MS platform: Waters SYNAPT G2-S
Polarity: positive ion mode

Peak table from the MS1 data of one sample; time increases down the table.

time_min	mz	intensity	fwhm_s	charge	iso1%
8.44	988.152	1.0e3	11	-	-
8.44	993.754	8.4e2	10	-	-
8.44	775.654	5.8e2	28	-	-
8.47	835.280	8.6e2	24	-	-
8.47	316.286	7.2e2	42	-	-
8.47	874.776	6.6e2	24	-	-
8.47	688.224	6.4e2	158	-	-
8.47	537.497	5.8e2	47	1	55
8.51	1129.380	8.3e2	32	-	-
8.51	993.949	7.8e2	21	-	-
8.54	908.296	2.2e3	113	-	-
8.57	993.355	6.2e2	34	-	-
8.57	988.547	5.9e2	42	-	-
8.63	869.732	5.7e2	117	-	-
8.66	429.096	6.7e2	30	-	-
8.73	846.738	1.6e3	38	-	-
8.73	1130.358	7.8e2	13	-	-
8.76	348.331	6.5e2	24	-	-
8.79	988.352	7.1e2	45	-	-
8.79	911.294	6.5e2	17	-	-
8.85	907.307	1.4e3	15	-	-
8.88	871.747	7.6e2	34	-	-
8.88	796.765	6.5e2	13	-	-
8.88	844.718	5.7e2	28	-	-
8.91	348.328	1.0e3	51	-	-
8.91	910.290	6.3e2	26	-	-
8.91	797.773	5.7e2	19	-	-
8.95	100.105	8.5e2	38	-	-
8.95	833.711	7.0e2	13	-	-
8.98	790.677	6.3e2	17	-	-
8.98	775.649	5.9e2	13	-	-
9.01	846.727	1.0e3	19	-	-
9.01	281.052	6.9e2	11	-	-
9.01	732.169	5.8e2	17	-	-
9.10	710.232	2.1e3	88	-	-
9.10	381.255	1.2e3	49	-	-
9.10	1128.376	9.2e2	30	-	-
9.10	197.125	7.5e2	13	-	-
9.10	779.543	5.9e2	22	-	-
9.13	1054.335	1.3e3	34	-	-
9.20	908.301	1.9e3	15	-	-
9.25	994.152	9.8e2	15	-	-
9.29	980.323	1.9e3	30	-	-
9.32	183.189	3.0e3	474	1	11
9.32	194.113	7.6e2	42	-	-
9.32	847.742	6.1e2	8	-	-
9.32	910.302	5.8e2	32	-	-
9.35	993.745	1.4e3	8	-	-
9.35	1058.343	7.0e2	20	-	-
9.35	316.284	6.9e2	55	-	-
9.39	753.265	8.9e2	62	-	-
9.39	762.252	6.5e2	30	-	-
9.39	709.954	6.1e2	24	-	-
9.39	733.167	5.9e2	36	-	-
9.42	857.737	7.5e2	34	-	-
9.47	1057.348	9.0e2	62	-	-
9.47	843.723	6.1e2	28	-	-
9.47	775.659	6.0e2	22	-	-
9.51	710.228	1.5e3	19	-	-
9.54	982.332	1.3e3	17	-	-
9.54	993.551	1.1e3	44	-	-
9.54	907.308	9.7e2	15	-	-
9.54	987.947	6.4e2	24	-	-
9.54	818.718	6.2e2	19	-	-
9.57	993.340	8.2e2	15	-	-
9.57	847.733	6.2e2	22	-	-
9.61	873.774	9.6e2	38	-	-
9.64	841.703	8.8e2	17	-	-
9.69	803.672	7.2e2	11	-	-
9.69	857.714	6.5e2	28	-	-
9.73	611.203	1.3e3	64	-	-
9.76	819.702	9.5e2	11	-	-
9.76	1130.380	6.2e2	32	-	-
9.79	514.549	1.8e3	24	-	-
9.79	1055.350	1.5e3	59	-	-
9.79	327.202	6.4e2	51	-	-
9.79	909.286	5.9e2	15	-	-
9.83	829.699	1.1e3	26	1	31
9.83	316.287	8.2e2	69	-	-
9.83	804.691	7.8e2	26	-	-
9.86	908.301	1.7e3	26	-	-
9.86	326.379	6.0e2	135	-	-
9.91	762.252	5.9e2	32	-	-
9.91	338.343	5.8e2	70	-	-
9.95	857.502	7.6e2	13	-	-
9.95	537.179	6.0e2	131	-	-
9.98	732.165	1.4e3	11	-	-
10.04	845.741	1.4e3	20	-	-
10.04	694.204	8.0e2	11	-	-
10.04	1129.372	7.6e2	150	-	-
10.17	818.697	1.0e3	53	-	-
10.17	832.711	6.6e2	20	-	-
10.20	993.751	7.2e2	56	-	-
10.20	612.195	6.7e2	28	-	-
10.23	752.259	1.9e3	9	-	-
10.26	846.731	9.2e2	24	-	-
10.26	327.079	5.6e2	62	-	-
10.32	984.321	6.8e2	122	-	-
10.35	983.332	5.6e2	34	-	-
10.35	281.050	5.5e2	73	-	-
